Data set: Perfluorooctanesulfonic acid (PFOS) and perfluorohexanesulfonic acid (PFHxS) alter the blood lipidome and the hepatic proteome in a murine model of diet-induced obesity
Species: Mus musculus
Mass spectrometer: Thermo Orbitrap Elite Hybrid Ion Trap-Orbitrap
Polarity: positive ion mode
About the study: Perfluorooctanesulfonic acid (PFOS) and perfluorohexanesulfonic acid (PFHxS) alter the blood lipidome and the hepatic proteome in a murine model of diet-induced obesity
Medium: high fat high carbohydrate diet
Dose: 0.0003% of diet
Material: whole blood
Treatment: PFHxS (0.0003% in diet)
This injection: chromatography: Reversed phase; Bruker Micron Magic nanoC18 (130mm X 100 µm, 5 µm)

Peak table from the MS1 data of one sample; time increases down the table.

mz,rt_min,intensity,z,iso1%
490.089,39.78,1.1e3,-,-
774.564,39.78,7.7e2,-,-
417.040,39.83,4.8e3,-,-
471.060,39.83,4.1e3,-,-
379.122,39.83,1.7e3,-,-
354.676,39.83,1.4e3,-,-
355.445,39.83,1.3e3,-,-
355.525,39.83,1.2e3,-,-
424.264,39.83,1.2e3,-,-
763.431,39.83,1.0e3,-,-
476.313,39.83,9.8e2,-,-
554.175,39.87,1.7e4,1,37
386.162,39.87,7.4e3,1,22
355.340,39.87,2.0e3,-,-
426.358,39.87,1.8e3,-,-
675.378,39.87,1.6e3,-,-
355.508,39.87,1.5e3,-,-
719.404,39.87,1.2e3,-,-
354.642,39.87,8.9e2,-,-
425.288,39.91,2.3e3,-,-
631.352,39.91,1.6e3,-,-
813.520,39.91,1.5e3,-,-
456.120,39.91,1.1e3,-,-
369.124,39.91,1.1e3,-,-
354.580,39.91,1.0e3,-,-
587.326,39.91,9.7e2,-,-
769.492,39.93,2.2e3,1,36
395.063,39.93,2.2e3,-,-
355.464,39.93,1.6e3,-,-
619.097,39.93,1.4e3,-,-
786.520,39.93,1.3e3,-,-
835.502,39.93,1.2e3,-,-
830.545,39.93,1.2e3,-,-
402.358,39.93,1.1e3,-,-
543.156,39.93,7.7e2,-,-
397.078,39.97,6.7e3,1,20
725.467,39.97,2.5e3,1,39
400.342,39.97,2.2e3,-,-
394.162,39.97,1.9e3,-,-
791.475,39.97,1.6e3,-,-
747.449,39.97,1.4e3,-,-
381.315,39.97,1.2e3,-,-
832.584,39.97,1.2e3,-,-
462.213,39.97,1.1e3,-,-
473.057,39.97,1.1e3,-,-
537.165,39.97,9.3e2,-,-
384.987,39.97,9.0e2,-,-
703.422,40.00,1.9e3,-,-
659.396,40.00,1.8e3,-,-
742.492,40.00,1.8e3,-,-
637.414,40.00,1.0e3,-,-
355.347,40.00,9.7e2,-,-
623.092,40.00,8.8e2,-,-
684.007,40.00,8.7e2,-,-
547.076,40.00,8.6e2,-,-
681.441,40.04,1.6e3,-,-
913.193,40.04,1.1e3,-,-
497.203,40.04,9.3e2,-,-
494.184,40.04,8.5e2,-,-
836.217,40.04,7.8e2,-,-
547.094,40.08,2.0e3,-,-
494.323,40.08,1.8e3,-,-
355.543,40.08,1.1e3,-,-
355.537,40.08,1.0e3,-,-
409.115,40.08,8.3e2,-,-
521.117,40.13,1.3e4,-,-
523.113,40.13,2.8e3,-,-
355.414,40.13,1.9e3,-,-
354.337,40.13,1.1e3,-,-
457.044,40.13,9.7e2,-,-
421.992,40.13,8.3e2,-,-
932.223,40.13,8.2e2,-,-
507.106,40.18,1.2e3,-,-
367.300,40.18,1.1e3,-,-
362.914,40.18,1.0e3,-,-
535.005,40.18,9.7e2,-,-
367.070,40.18,7.8e2,-,-
407.201,40.21,6.7e3,1,32
637.107,40.21,3.7e3,1,47
425.110,40.21,1.2e3,-,-
663.427,40.25,1.5e3,-,-
355.434,40.25,1.5e3,-,-
355.500,40.25,1.2e3,-,-
354.637,40.25,9.4e2,-,-
914.193,40.25,8.4e2,-,-
369.125,40.28,6.9e3,-,-
575.375,40.28,2.2e3,-,-
619.401,40.28,1.6e3,-,-
355.333,40.28,1.5e3,-,-
639.627,40.32,2.2e3,1,53
531.349,40.32,1.4e3,-,-
713.106,40.32,1.3e3,-,-
639.106,40.32,1.2e3,-,-
354.595,40.32,1.2e3,-,-
354.755,40.32,1.0e3,-,-
404.944,40.32,9.5e2,-,-
722.504,40.36,1.4e3,-,-
604.404,40.36,1.3e3,-,-
705.477,40.36,1.2e3,-,-
354.688,40.36,1.1e3,-,-
745.190,40.36,8.3e2,-,-
771.485,40.36,8.1e2,-,-
564.107,40.41,5.5e3,1,33
522.118,40.41,4.4e3,-,-
545.078,40.41,3.8e3,-,-
683.432,40.41,2.5e3,-,-
661.451,40.41,1.5e3,-,-
409.383,40.41,1.4e3,-,-
565.333,40.41,1.3e3,-,-
678.477,40.41,1.3e3,-,-
595.380,40.47,5.5e3,1,23
639.406,40.47,4.1e3,1,32
634.450,40.47,2.0e3,-,-
433.255,40.47,1.9e3,-,-
415.321,40.47,1.4e3,-,-
477.282,40.47,1.4e3,-,-
355.588,40.47,1.3e3,-,-
617.425,40.47,1.3e3,-,-
354.717,40.47,1.1e3,-,-
354.576,40.47,9.7e2,-,-
551.354,40.51,5.5e3,1,36
590.424,40.51,2.3e3,-,-
573.398,40.51,2.1e3,-,-
546.399,40.51,2.0e3,-,-
529.372,40.51,1.7e3,-,-
415.304,40.51,1.6e3,-,-
355.560,40.51,1.2e3,-,-
354.713,40.51,1.1e3,-,-
354.673,40.51,1.1e3,-,-
630.190,40.56,2.6e3,-,-
371.276,40.56,1.9e3,-,-
485.347,40.56,1.6e3,-,-
395.099,40.56,1.5e3,-,-
694.441,40.56,8.8e2,-,-
414.091,40.56,8.5e2,-,-
419.277,40.61,1.1e4,1,24
463.303,40.61,9.0e3,1,23
507.328,40.61,8.7e3,1,29
375.250,40.61,6.1e3,1,22
441.321,40.61,1.9e3,-,-
502.373,40.61,1.1e3,-,-
508.084,40.61,8.3e2,-,-
493.031,40.61,8.2e2,-,-
425.215,40.64,7.8e3,-,-
709.147,40.64,5.9e3,1,53
355.539,40.64,1.1e3,-,-
547.075,40.64,9.8e2,-,-
545.115,40.64,9.7e2,-,-
705.190,40.64,7.8e2,-,-
354.697,40.67,1.1e3,-,-
355.355,40.67,1.1e3,-,-
553.016,40.67,8.7e2,-,-
473.058,40.67,8.5e2,-,-
455.065,40.67,8.5e2,-,-
564.126,40.70,1.1e3,-,-
468.102,40.70,8.6e2,-,-
354.790,40.70,8.1e2,-,-
435.117,40.77,2.3e3,-,-
360.067,40.79,1.8e3,-,-
354.619,40.79,1.2e3,-,-
381.261,40.79,1.1e3,-,-
354.779,40.79,9.9e2,-,-
355.489,40.79,9.6e2,-,-
471.096,40.82,2.9e3,-,-
439.125,40.82,9.2e2,-,-
354.660,40.88,1.3e3,-,-
383.141,40.93,1.1e4,1,25
419.201,40.93,2.5e3,-,-
355.461,40.93,1.5e3,-,-
496.200,40.98,5.5e3,-,-
354.650,40.98,1.4e3,-,-
389.305,40.98,7.9e2,-,-
634.149,41.05,1.7e4,-,-
850.249,41.05,1.6e4,1,70
799.181,41.05,1.6e4,1,74
651.144,41.05,1.5e4,1,48
667.175,41.05,1.3e4,-,-
765.155,41.05,1.3e4,1,59
593.156,41.05,1.1e4,1,52
417.039,41.05,1.1e4,-,-
628.193,41.05,1.1e4,1,53
405.221,41.05,1.0e4,1,30
1074.305,41.05,9.2e3,1,57
998.287,41.05,9.1e3,1,84
653.123,41.05,8.8e3,-,-
1147.324,41.05,8.7e3,1,78
856.206,41.05,8.5e3,-,-
725.162,41.05,8.4e3,1,56
1072.306,41.05,8.1e3,1,103
1259.325,41.05,7.7e3,-,-
433.089,41.05,7.6e3,-,-
873.200,41.05,7.5e3,-,-
874.200,41.05,7.0e3,1,61
420.992,41.05,7.0e3,-,-
924.268,41.05,6.8e3,1,83
1146.325,41.05,6.7e3,-,-
702.212,41.05,6.2e3,1,64
506.086,41.05,6.1e3,-,-
776.231,41.05,5.9e3,-,-
374.102,41.05,5.8e3,-,-
